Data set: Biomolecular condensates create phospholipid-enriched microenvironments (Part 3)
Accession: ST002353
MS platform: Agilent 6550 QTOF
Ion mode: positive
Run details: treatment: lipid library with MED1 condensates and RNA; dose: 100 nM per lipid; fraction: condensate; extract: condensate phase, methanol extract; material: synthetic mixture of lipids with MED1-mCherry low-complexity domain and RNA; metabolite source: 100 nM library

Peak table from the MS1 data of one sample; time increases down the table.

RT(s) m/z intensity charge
1104 199.177 7.3e3 -
1104 289.249 5.2e3 -
1104 339.225 3.8e3 -
1104 153.091 3.8e3 -
1104 263.163 3.7e3 -
1104 260.163 3.4e3 -
1104 239.090 3.0e3 -
1104 131.082 2.6e3 -
1104 181.123 2.5e3 -
1104 256.263 2.3e3 -
1105 291.157 2.2e4 -
1105 300.166 1.6e4 -
1105 349.191 1.1e4 -
1105 291.230 5.9e3 -
1105 171.138 5.5e3 -
1105 297.278 4.4e3 -
1105 265.214 3.4e3 -
1105 298.243 2.8e3 -
1105 295.261 2.0e3 -
1106 223.095 8.8e3 -
1106 204.121 3.7e3 -
1106 308.279 3.6e3 -
1106 331.223 3.4e3 -
1106 303.160 3.3e3 -
1106 449.338 3.1e3 -
1106 366.096 2.8e3 -
1106 321.275 2.7e3 -
1106 451.317 2.6e3 -
1106 373.267 2.5e3 -
1106 199.095 2.1e3 -
1107 277.144 1.8e4 -
1107 357.273 3.9e3 -
1107 253.216 3.3e3 -
1107 359.242 3.2e3 -
1107 129.102 3.0e3 -
1107 303.228 2.6e3 -
1107 401.263 2.4e3 -
1107 373.306 2.0e3 -
1107 219.936 2.0e3 -
1108 321.315 5.7e3 -
1108 415.244 2.9e3 -
1108 361.048 2.6e3 -
1109 281.173 7.5e3 -
1109 265.105 5.7e3 -
1109 195.102 5.5e3 -
1109 339.226 5.1e3 -
1109 364.182 3.0e3 -
1109 155.071 2.6e3 -
1109 179.143 2.0e3 -
1110 209.079 1.1e4 -
1110 269.174 7.5e3 -
1110 198.159 7.2e3 -
1110 359.184 5.3e3 -
1110 287.234 4.7e3 -
1110 143.081 4.2e3 -
1110 321.204 3.8e3 -
1110 199.134 3.0e3 -
1110 233.190 2.8e3 -
1110 232.155 2.7e3 -
1110 175.111 2.7e3 -
1110 243.168 2.7e3 -
1110 328.253 2.7e3 -
1110 266.181 2.3e3 -
1111 279.202 1.5e4 -
1111 119.086 8.7e3 -
1111 349.163 4.5e3 -
1111 285.241 4.3e3 -
1111 261.145 3.8e3 -
1111 327.289 3.6e3 -
1111 345.238 3.3e3 -
1111 363.321 3.2e3 -
1111 193.122 3.0e3 -
1111 245.187 2.8e3 -
1111 208.134 2.2e3 -
1111 401.300 2.0e3 -
1112 331.188 1.3e4 -
1112 313.273 3.9e3 -
1112 273.180 3.8e3 -
1112 263.127 3.5e3 -
1112 340.082 3.0e3 -
1112 243.937 2.7e3 -
1112 210.157 2.6e3 -
1112 309.280 2.6e3 -
1113 317.172 2.0e4 -
1113 345.167 9.8e3 -
1113 357.129 5.3e3 -
1113 643.346 4.5e3 -
1113 273.219 4.2e3 -
1113 203.143 3.0e3 -
1114 307.149 4.1e4 -
1114 462.362 3.8e3 -
1114 210.193 3.7e3 -
1114 399.319 3.3e3 -
1115 335.180 1.2e4 -
1115 260.163 2.7e3 -
1116 265.179 9.6e3 -
1116 185.155 4.3e3 -
1117 106.086 2.3e4 -
1117 301.213 4.9e3 -
1117 88.075 3.9e3 -
1117 253.178 3.8e3 -
1118 313.196 6.4e3 -
1118 204.120 4.8e3 -
1118 341.272 4.4e3 -
1118 219.103 3.5e3 -
1119 163.039 4.9e3 -
1119 259.199 4.8e3 -
1119 205.159 4.8e3 -
1119 241.179 4.6e3 -
1119 137.060 4.5e3 -
1119 95.085 3.7e3 -
1119 375.215 3.6e3 -
1120 236.172 6.5e3 -
1120 338.342 5.7e3 -
1120 194.118 4.0e3 -
1120 183.102 3.7e3 -
1120 354.240 3.7e3 -
1122 303.199 6.6e3 -
1122 413.273 5.9e3 -
1122 141.091 5.3e3 -
1123 355.293 4.6e3 -
1126 674.463 4.9e3 -
1128 342.227 7.7e3 -
1128 322.913 6.1e3 -
1129 309.041 1.1e4 -
1129 280.162 7.0e3 -
1130 255.158 6.1e3 -
1132 205.086 7.9e3 -
1132 313.199 7.1e3 -
1133 213.185 7.2e3 -
1133 169.086 6.3e3 -
1134 328.112 1.9e4 -
1134 215.128 9.7e3 -
1135 255.232 7.5e3 -
1136 277.144 1.1e4 -
1136 335.179 9.3e3 -
1137 249.184 8.4e3 -
1137 165.055 6.8e3 -
1139 379.182 1.3e4 -
1139 412.281 1.1e4 -
1139 381.239 9.7e3 -
1139 219.174 7.3e3 -
1142 277.251 8.8e3 -
1146 265.253 9.3e3 -
1152 241.216 7.0e3 -
1153 342.227 7.9e3 -
1154 407.073 1.1e4 -
1157 227.159 8.9e3 -
1162 227.200 7.7e3 -
1167 189.087 8.7e3 -
1176 291.195 6.9e3 -
1177 313.195 8.4e3 -
1178 165.054 8.0e3 -
1178 255.232 6.9e3 -
1178 332.954 6.3e3 -
1181 249.184 8.7e3 -
1181 171.137 7.2e3 -
1183 241.216 8.1e3 -
1186 177.088 7.9e3 -
1191 420.332 9.0e3 -
1194 327.209 1.2e4 -
1194 323.185 9.3e3 -
1198 313.194 8.9e3 -
1201 291.265 9.7e3 -
1204 279.199 1.0e4 -
1210 267.158 9.8e3 -
1220 328.212 1.0e4 -
1226 385.091 1.6e4 -
1226 239.163 1.1e4 -
1232 346.009 1.1e4 -
1232 265.252 9.2e3 -
1238 327.999 1.0e4 -
1242 149.059 1.2e4 -
1245 132.065 1.9e4 -
1255 381.238 1.0e4 -
1278 352.154 4.6e4 -
1279 249.221 1.2e4 -
1281 327.206 1.0e4 -
1284 138.091 1.6e4 -
1291 328.212 9.9e3 -
1294 236.172 9.7e3 -
1298 379.182 1.5e4 -
1300 461.359 1.4e4 -
1302 346.009 3.5e4 -
1302 367.171 1.8e4 -
1303 265.252 1.1e4 -
1303 249.184 1.0e4 -
1312 427.281 1.3e4 -
1317 357.991 1.1e4 -
1329 247.130 1.2e4 -
1339 381.238 1.4e4 -
1339 327.205 1.2e4 -
1342 367.222 2.7e4 -
1344 267.158 1.0e4 -
1347 249.220 1.1e4 -
1360 315.982 1.1e4 -
1362 371.249 3.9e4 -
1363 327.205 1.2e4 -
1369 385.090 1.2e4 -
1370 247.129 1.2e4 -
